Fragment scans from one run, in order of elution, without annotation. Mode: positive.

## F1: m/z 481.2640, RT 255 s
107.9317|15, 177.0862|86, 180.0871|15, 207.0980|96, 237.0593|14
267.1188|24, 275.9030|16, 283.1473|26, 314.1598|16, 329.1928|36
331.1980|12, 343.1752|31, 345.2603|26, 359.2027|100, 359.3268|23
360.2047|19, 377.2116|15, 389.2067|12

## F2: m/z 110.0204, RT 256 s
76.9922|15, 86.0060|21, 87.0040|39, 88.0043|11, 89.0061|9
90.0092|27, 99.0120|100, 99.9485|13, 110.0204|94

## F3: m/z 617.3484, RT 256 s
140.0681|9, 165.0894|31, 177.0875|34, 188.1084|11, 195.0995|41
196.1032|12, 207.0989|51, 239.1226|16, 241.1380|12, 253.1404|10
271.1445|22, 283.1511|51, 284.1625|30, 315.1601|10, 359.2055|33
482.3555|11, 585.3252|100, 586.3219|34

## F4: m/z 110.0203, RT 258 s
77.9999|33, 82.9950|7, 87.0043|16, 90.0061|48, 96.0089|14
99.0146|100, 99.9505|8, 108.0167|10, 110.0201|87

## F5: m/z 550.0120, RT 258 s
95.0087|24, 115.9592|63, 115.9878|19, 166.9419|17, 185.9569|19
228.9083|16, 277.2118|14, 327.8709|17, 339.1999|13, 436.9723|17
470.9775|15, 482.8447|14, 508.9825|13, 526.0263|22, 526.9916|100
527.5011|46, 527.9815|15, 538.9988|40

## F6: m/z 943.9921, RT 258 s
172.9804|9, 283.2566|6, 339.2090|10, 442.0733|9, 482.7383|8
498.7540|10, 604.5884|7, 660.3829|11, 747.3815|17, 776.4192|10
816.5920|6, 820.6691|6, 844.4331|7, 848.4540|7, 852.0437|6
867.6793|8, 885.4639|8, 943.9952|100

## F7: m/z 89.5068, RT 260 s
77.9989|100, 81.5270|42, 82.9949|55, 86.9995|11, 87.5013|43
89.5086|42

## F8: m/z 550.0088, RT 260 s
115.9596|44, 133.9689|26, 165.9727|20, 167.9385|14, 184.9552|16
214.0708|18, 319.9537|14, 321.9278|23, 394.9612|14, 510.5121|25
526.9978|100, 527.4895|72, 527.9872|12, 529.5021|16, 536.9993|12
538.4900|54, 539.0021|13, 540.5029|16

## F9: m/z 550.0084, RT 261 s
89.0613|7, 113.9648|9, 115.9616|26, 133.9645|9, 228.0245|9
261.9612|7, 288.0046|7, 328.7785|8, 372.9634|9, 376.8209|7
432.9315|7, 509.4851|10, 526.9954|100, 527.4949|34, 528.0306|8
537.4885|7, 538.5041|16, 538.9907|11

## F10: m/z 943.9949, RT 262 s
227.1370|22, 259.0527|9, 363.3123|12, 411.1396|13, 423.1826|28
434.7477|16, 507.1233|15, 531.8528|17, 585.7936|12, 752.0736|19
757.2905|11, 823.1779|13, 828.2382|17, 866.7191|11, 872.2264|24
906.2174|11, 921.9877|11, 943.9943|100

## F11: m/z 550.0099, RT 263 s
115.9597|63, 117.9719|12, 159.1176|12, 166.0262|14, 271.0894|14
320.9198|21, 321.9240|12, 333.7972|12, 431.9534|12, 470.9686|12
508.9850|15, 526.9908|100, 527.4862|41, 528.0115|13, 528.4979|21
536.0490|19, 536.9866|16, 538.9896|14

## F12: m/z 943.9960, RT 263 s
186.9979|13, 244.9498|15, 307.9104|10, 349.0939|9, 553.7141|9
557.6545|11, 578.0041|10, 617.1347|11, 646.8423|8, 693.0709|10
703.7625|10, 754.0551|17, 758.0823|7, 769.9216|11, 771.8926|7
803.8063|11, 858.7502|9, 944.0083|100

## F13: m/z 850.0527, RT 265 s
151.0677|20, 226.1072|19, 248.9228|16, 339.9384|15, 446.2361|13
457.6767|14, 483.8222|17, 494.1762|13, 494.2157|13, 534.9285|13
564.9725|13, 675.9677|25, 676.8832|15, 805.7965|14, 807.9957|100
808.9988|36, 810.0242|18, 850.0431|78

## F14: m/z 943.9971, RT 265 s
183.1772|59, 355.9077|64, 392.7559|55, 455.4344|100, 462.9557|57
487.8980|56, 497.2013|58, 518.6155|56, 552.1979|67, 562.5721|68
627.4870|59, 650.9366|75, 676.9381|92, 705.5897|65, 743.8904|58
799.3384|78, 878.0349|69, 922.5242|64

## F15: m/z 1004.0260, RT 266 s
87.0625|19, 304.2366|15, 329.1149|23, 381.1044|28, 401.7498|19
410.9260|18, 573.7555|19, 673.0867|17, 703.3632|15, 727.9904|18
749.9168|31, 790.9346|26, 817.0594|20, 833.0731|16, 894.0807|35
899.4998|26, 900.3488|21, 943.9940|100

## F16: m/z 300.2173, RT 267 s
161.1280|19, 172.9558|7, 187.0362|10, 193.1567|5, 193.9030|8
225.1101|16, 239.2306|8, 241.8835|12, 256.1980|9, 263.0608|12
265.1809|11, 275.0891|10, 281.9215|15, 300.2130|100

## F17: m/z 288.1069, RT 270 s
104.0614|6, 105.0718|6, 107.0489|6, 131.0572|6, 167.0186|26
172.8619|8, 184.0425|19, 202.0408|7, 204.1355|8, 223.1196|10
245.1521|6, 246.1308|7, 247.9842|6, 268.0982|12, 269.1052|6
270.0971|6, 286.1109|27, 288.1071|100

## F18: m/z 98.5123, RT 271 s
77.9985|100, 78.9982|36, 87.0038|63

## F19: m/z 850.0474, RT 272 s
172.9971|9, 267.0699|9, 291.0612|9, 297.9225|10, 299.9239|11
382.7973|14, 488.1675|20, 495.0786|8, 563.9686|10, 598.6205|10
675.9815|18, 680.6281|9, 684.9264|17, 771.9489|8, 786.9844|9
787.2038|11, 808.0077|100, 808.9899|18

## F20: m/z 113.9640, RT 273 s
113.9632|100, 114.0918|49

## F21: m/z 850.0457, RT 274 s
141.0171|15, 194.9271|14, 295.0025|11, 304.9035|11, 375.0145|14
399.7893|18, 414.9149|13, 471.9612|12, 583.8495|12, 592.0492|11
596.0928|11, 650.9846|18, 675.9698|20, 734.9672|11, 807.9326|16
807.9993|100, 808.9939|35, 850.0368|29

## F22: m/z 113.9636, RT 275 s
100.0046|6, 104.0079|3, 113.9628|100

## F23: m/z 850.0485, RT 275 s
183.1469|11, 238.9621|15, 285.0211|12, 344.8980|11, 369.7867|11
385.9332|13, 391.9396|11, 451.9612|16, 521.6524|11, 706.3055|11
742.9746|12, 759.4173|12, 770.2579|15, 770.6538|13, 808.0038|100
808.0890|11, 809.0001|26, 850.0562|28

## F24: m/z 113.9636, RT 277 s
113.0694|6, 113.1066|9, 113.9383|8, 113.9647|100, 114.0936|20

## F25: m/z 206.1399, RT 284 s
113.9615|73, 122.9629|85, 131.9746|85, 158.9688|100, 170.1186|46
171.0151|77

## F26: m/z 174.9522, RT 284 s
92.9005|20, 97.9728|20, 127.9700|14, 132.9224|9, 133.9266|100
134.9289|18, 155.9951|18, 156.1051|16

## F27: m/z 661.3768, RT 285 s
163.0703|51, 177.0876|38, 207.0993|100, 239.1238|70, 253.1414|26
269.1460|15, 283.1395|15, 284.1591|16, 315.1754|43, 332.2642|16
359.2047|31, 360.2000|20, 409.1616|21, 597.3223|24, 598.3249|20
629.3523|48, 630.3424|20, 630.3696|16

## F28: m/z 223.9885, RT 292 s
107.0550|32, 128.9360|14, 137.1246|27, 137.9540|49, 141.9630|59
142.0008|23, 156.9803|20, 166.9608|21, 174.8572|13, 177.9789|17
182.9572|18, 182.9907|28, 183.9845|16, 189.1248|27, 194.9911|19
200.9710|100, 201.9889|19, 211.0906|24

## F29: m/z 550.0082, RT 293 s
115.9599|32, 133.9807|5, 289.9477|6, 301.9276|5, 315.2655|6
321.9272|6, 342.8116|6, 410.3222|6, 454.9362|6, 470.9787|10
510.4915|7, 525.9877|18, 526.9432|6, 526.9927|100, 527.4951|36
538.4939|27, 538.9988|8, 550.0009|7

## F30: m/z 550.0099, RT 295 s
95.0120|20, 115.9560|19, 229.9316|24, 257.1829|17, 268.9271|19
300.2499|17, 348.2986|17, 398.2320|26, 416.2124|17, 422.6849|20
431.1841|24, 432.1841|17, 496.1405|22, 525.9979|19, 526.9885|100
527.4929|31, 527.9967|20, 538.5024|70

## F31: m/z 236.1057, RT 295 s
148.0966|25, 161.9597|19, 206.9073|23, 208.9464|20, 211.9562|22
215.0944|25, 216.0911|34, 216.1954|17, 224.7611|21, 225.1011|100
231.1952|37, 234.1009|22, 236.1096|68

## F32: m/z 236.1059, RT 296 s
99.9865|22, 102.0562|22, 156.0088|39, 200.9419|16, 205.1929|30
211.9336|24, 213.8783|18, 215.0258|35, 215.7628|22, 216.1008|29
219.2078|33, 224.1115|32, 225.1031|93, 225.2443|30, 236.1053|100

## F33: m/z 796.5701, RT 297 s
292.2041|4, 302.1844|5, 376.2591|95, 377.2605|23, 394.2661|4
421.3176|100, 422.3199|28, 423.3261|3

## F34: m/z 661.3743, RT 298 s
177.0888|48, 178.0919|4, 207.0984|63, 208.0983|5, 239.1247|3
283.1511|100, 284.1533|10, 301.1644|4, 315.1768|100, 316.1821|16

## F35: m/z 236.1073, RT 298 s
113.9651|28, 131.9734|60, 194.9518|72, 195.9892|65, 212.9870|50
216.0975|81, 218.1611|69, 225.1006|100

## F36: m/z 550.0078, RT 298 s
115.9589|26, 133.9696|8, 225.1031|9, 268.2853|9, 317.0486|12
398.0455|9, 427.0227|14, 431.4980|9, 449.1378|10, 484.9354|9
515.9783|11, 516.6904|10, 523.4598|11, 526.9985|100, 527.5001|19
538.5074|18, 539.0089|15, 539.5030|10

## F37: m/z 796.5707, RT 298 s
292.2024|19, 328.3957|13, 364.8547|17, 376.2583|46, 377.2650|45
399.1617|15, 421.3141|100, 421.3750|17, 422.3279|25, 424.9349|14
450.0543|19, 534.2235|27, 541.0031|15, 545.6692|16, 602.0346|18
624.9158|27, 642.5014|17, 729.9230|19

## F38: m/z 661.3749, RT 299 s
177.0887|22, 207.0979|31, 208.1019|4, 253.1390|3, 283.1504|65
284.1522|8, 301.1627|6, 315.1774|100, 316.1810|13, 629.3488|5

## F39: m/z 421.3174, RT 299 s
123.1147|5, 139.1131|4, 184.9458|5, 208.1464|8, 275.1796|4
292.2019|8, 293.1857|4, 302.1804|8, 327.1538|4, 336.2334|5
357.1445|4, 376.2569|100, 377.2634|26, 378.2749|11, 379.1051|4
380.2330|6, 392.3593|5, 421.3166|75

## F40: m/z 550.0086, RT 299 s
113.9653|11, 115.9600|31, 166.0301|11, 167.9459|11, 247.9336|14
289.8018|12, 321.9295|12, 383.1029|13, 470.9794|12, 508.9868|23
526.9952|100, 527.4808|19, 527.5106|11, 527.9864|19, 528.9866|18
538.5168|22, 538.9972|13, 539.4971|15

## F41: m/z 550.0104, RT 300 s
115.9616|15, 169.0009|9, 212.9138|9, 238.9196|13, 392.1853|11
401.1196|9, 451.9564|11, 452.9495|18, 455.5044|9, 482.4926|9
508.4083|10, 518.0023|10, 526.9951|100, 527.4952|34, 527.7558|8
527.9949|10, 538.4958|34, 550.0088|10

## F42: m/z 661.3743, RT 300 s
132.0431|9, 177.0865|36, 195.1041|10, 207.0712|8, 207.0973|69
270.9115|10, 283.1515|100, 284.1520|12, 315.1781|59, 316.1745|17
457.0901|8, 518.7117|9, 553.9206|7, 561.1632|8, 596.1531|9
597.0387|10, 601.3921|11, 612.0916|8

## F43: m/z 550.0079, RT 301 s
115.9607|14, 117.0919|5, 133.9682|9, 365.1499|4, 389.3671|4
412.9812|4, 468.8753|4, 487.0917|5, 526.9390|11, 526.9933|100
527.4980|22, 527.9943|6, 529.6780|6, 533.5042|5, 538.4979|20
539.0107|14, 539.5151|5, 550.0134|6

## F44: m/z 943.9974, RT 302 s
228.1367|26, 246.0344|22, 265.2461|22, 278.8799|23, 382.7716|23
449.2959|18, 614.9404|21, 641.7781|22, 695.7710|24, 745.3670|26
749.6117|30, 751.0648|20, 820.3280|18, 853.9310|23, 882.8792|21
905.5529|19, 917.5471|18, 944.0078|100

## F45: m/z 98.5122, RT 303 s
78.0238|17, 82.9940|9, 87.0044|100

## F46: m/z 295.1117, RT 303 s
81.0682|42, 102.9511|33, 109.1025|48, 126.9852|41, 140.0017|30
149.0270|48, 165.0414|21, 172.0024|32, 186.1132|34, 215.1615|41
230.0501|33, 240.0262|24, 253.8758|22, 267.0647|17, 272.0949|100
277.2541|39, 293.2056|29, 295.1139|50

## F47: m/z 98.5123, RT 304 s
77.9980|24, 87.0025|100, 90.9462|21, 96.0093|25

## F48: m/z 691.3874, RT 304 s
177.0884|24, 207.1010|47, 239.1302|7, 253.1376|11, 283.1510|100
284.1466|11, 313.1659|7, 315.1767|40, 343.1670|6, 345.1850|37
346.1928|10, 465.0344|6, 485.0422|6, 622.0440|6, 627.3284|7
627.3646|9, 660.3640|7, 674.3760|7

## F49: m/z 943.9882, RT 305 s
177.1038|28, 267.0320|13, 315.2025|13, 330.2038|11, 357.1973|11
471.7801|11, 553.9026|14, 557.0184|10, 617.2241|12, 639.1726|11
653.1862|10, 665.8707|14, 674.7613|10, 715.2894|13, 733.9643|12
786.2031|10, 892.8186|18, 943.9907|100

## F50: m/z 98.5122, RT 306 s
77.9976|14, 79.0044|18, 82.9955|33, 87.0040|100, 89.9611|7
96.0101|32

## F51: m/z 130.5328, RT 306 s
88.9801|35, 90.9034|33, 113.9629|100

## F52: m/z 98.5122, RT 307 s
77.9979|83, 96.0079|100

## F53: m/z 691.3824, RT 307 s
177.0895|26, 178.0954|9, 193.1169|7, 207.0968|50, 253.1380|11
283.1510|100, 313.1627|11, 315.1761|42, 345.1878|36, 346.1895|12
359.1996|26, 433.2678|9, 597.3123|8, 654.9623|7, 659.3506|21
659.3956|7, 661.3762|7, 671.7117|8

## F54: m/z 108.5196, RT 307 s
77.9977|100, 86.9989|55, 90.9491|27, 99.0121|52, 100.9454|47

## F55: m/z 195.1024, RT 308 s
131.9717|67, 152.9328|13, 152.9762|49, 153.0613|56, 154.9717|100
167.0739|63, 167.0930|72, 170.9419|55, 170.9675|41, 173.0149|46
185.0914|45

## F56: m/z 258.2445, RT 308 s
90.0539|37, 123.1147|59, 144.9922|39, 195.9601|39, 208.0337|38
235.0959|43, 241.1559|16, 241.2350|42, 258.2482|100

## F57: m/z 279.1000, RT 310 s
97.0279|8, 135.0802|10, 158.9881|9, 207.0981|6, 217.0644|2
219.0788|10, 233.8334|7, 255.0063|2, 258.0421|6, 258.0725|5
275.9027|2, 279.0986|100

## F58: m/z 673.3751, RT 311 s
177.0861|69, 178.0898|8, 207.0981|100, 208.0981|9, 269.1327|3
283.1517|87, 284.1622|7, 285.1490|3, 301.1650|3, 335.0640|4
353.0256|4, 359.2031|83, 360.2092|12, 377.2091|7, 437.1915|11
519.7166|3, 530.1475|3, 673.3758|38

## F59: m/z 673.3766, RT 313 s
177.0864|66, 207.0978|90, 208.0962|21, 283.1554|100, 315.1858|18
340.3442|13, 359.2063|56, 400.1119|20, 426.7743|13, 439.0497|15
449.2219|12, 474.2849|15, 546.9330|12, 592.7368|19, 594.8510|12
620.7601|19, 634.4736|13, 639.0001|14

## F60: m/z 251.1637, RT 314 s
105.0327|12, 115.9655|16, 132.9662|17, 195.0761|12, 195.1014|32
206.1386|10, 206.1604|14, 209.9469|12, 226.9188|16, 227.9241|12
227.9599|11, 230.7878|2, 245.9621|30, 251.1674|100

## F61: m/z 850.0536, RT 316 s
239.0575|12, 288.0035|13, 315.0719|16, 332.3984|13, 369.7362|13
431.9362|15, 441.0677|12, 451.9533|10, 459.1341|14, 523.9639|12
537.1018|12, 558.3154|13, 563.9625|17, 583.9573|12, 655.9667|18
760.5375|16, 807.9976|100, 808.9943|45

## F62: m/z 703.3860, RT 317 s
135.0578|15, 155.0019|19, 177.0876|100, 178.0938|27, 207.1020|70
253.1359|18, 283.1485|99, 303.0739|14, 355.8532|18, 359.2022|70
360.2072|29, 389.0516|14, 390.2157|25, 437.9556|15, 497.0921|15
521.8878|17, 597.2969|15, 703.3763|20

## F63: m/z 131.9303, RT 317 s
88.0147|11, 90.9047|30, 104.0093|13, 108.9125|15, 113.9626|100
114.9573|20, 115.9681|13, 126.9244|15, 131.9293|89

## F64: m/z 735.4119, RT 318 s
177.0879|78, 178.0840|10, 207.0998|100, 211.9774|11, 219.2065|10
283.1536|86, 284.1526|26, 329.1918|13, 359.2034|52, 377.2100|10
383.9902|10, 398.7826|12, 416.9307|10, 653.7512|16, 673.3951|19
703.3883|67, 704.3787|32, 711.9406|10

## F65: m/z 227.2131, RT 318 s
117.9400|33, 152.0605|25, 166.9573|17, 171.9037|19, 178.9675|18
184.2084|100, 186.9533|16, 188.0139|4, 194.2079|6, 202.9727|23
203.8823|23, 204.9796|5, 227.2091|18

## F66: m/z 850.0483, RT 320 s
254.9868|11, 295.1954|10, 299.9310|10, 386.0425|12, 485.1713|10
525.0485|12, 573.2521|11, 655.5330|13, 708.5360|11, 741.0616|10
782.2990|12, 796.8242|13, 807.9987|100, 808.9924|46, 831.9990|10
838.4926|12, 847.6470|10, 850.0456|57

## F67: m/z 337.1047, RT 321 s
149.0623|6, 168.9206|7, 181.1032|8, 191.0646|6, 195.0680|5
228.0297|6, 244.8727|6, 245.1438|6, 273.1181|5, 295.1286|9
296.0054|5, 296.8365|6, 307.9678|10, 313.1266|5, 317.2054|7
321.0594|8, 335.2215|9, 337.1045|100

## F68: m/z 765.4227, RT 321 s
177.0865|61, 207.0988|95, 246.8580|11, 264.2635|12, 283.1517|100
326.7898|11, 329.1984|28, 359.2000|37, 360.2185|29, 362.3886|13
604.4136|13, 640.3298|11, 667.9543|12, 673.3826|12, 705.8715|11
733.3954|57, 734.3994|16, 735.4055|18

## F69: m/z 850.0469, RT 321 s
154.9941|12, 220.9722|19, 319.9342|13, 389.9854|12, 441.9169|18
450.6926|16, 506.7010|15, 575.7444|10, 576.7945|10, 600.9838|13
660.8612|11, 667.0269|17, 700.9471|14, 727.9348|19, 808.0022|100
808.9725|11, 809.0082|15, 850.0461|26

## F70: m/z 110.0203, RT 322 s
77.9983|30, 82.9953|12, 87.0053|29, 88.0060|8, 90.0060|16
96.0083|13, 99.0117|39, 99.9472|8, 100.0194|7, 100.1076|4
101.8738|4, 105.1120|2, 110.0211|100

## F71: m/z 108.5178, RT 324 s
90.0076|49, 95.0119|100

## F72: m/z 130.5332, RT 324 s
90.9066|100, 110.0191|83, 113.9648|34

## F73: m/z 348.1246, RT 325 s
88.0833|11, 172.8566|8, 173.8888|7, 186.9680|5, 202.0356|9
205.8554|11, 238.0522|11, 246.8232|9, 247.1872|8, 248.0040|10
260.1702|11, 287.0544|7, 295.2020|13, 302.1494|9, 304.8977|11
321.9653|10, 324.0372|11, 348.1236|100

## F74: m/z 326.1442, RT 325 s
128.0862|8, 169.0321|11, 194.0593|7, 212.0547|11, 238.0514|17
242.8870|14, 254.7332|11, 270.0764|100, 271.0887|14, 291.2392|7
294.1144|8, 300.8007|8, 302.9332|9, 303.0055|21, 304.1907|10
309.2146|8, 311.8972|10, 321.7684|6

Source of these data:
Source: Homo sapiens
Instrument: maXis
Study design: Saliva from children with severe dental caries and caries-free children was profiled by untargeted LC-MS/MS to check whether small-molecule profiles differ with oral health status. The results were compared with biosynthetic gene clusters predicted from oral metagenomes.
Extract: methanol-water (4:1)
Dentition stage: Primary
Material: saliva
Method: C18 reverse phase, ESI positive, maXis
Clinical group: severe dental caries
Title: Children Saliva
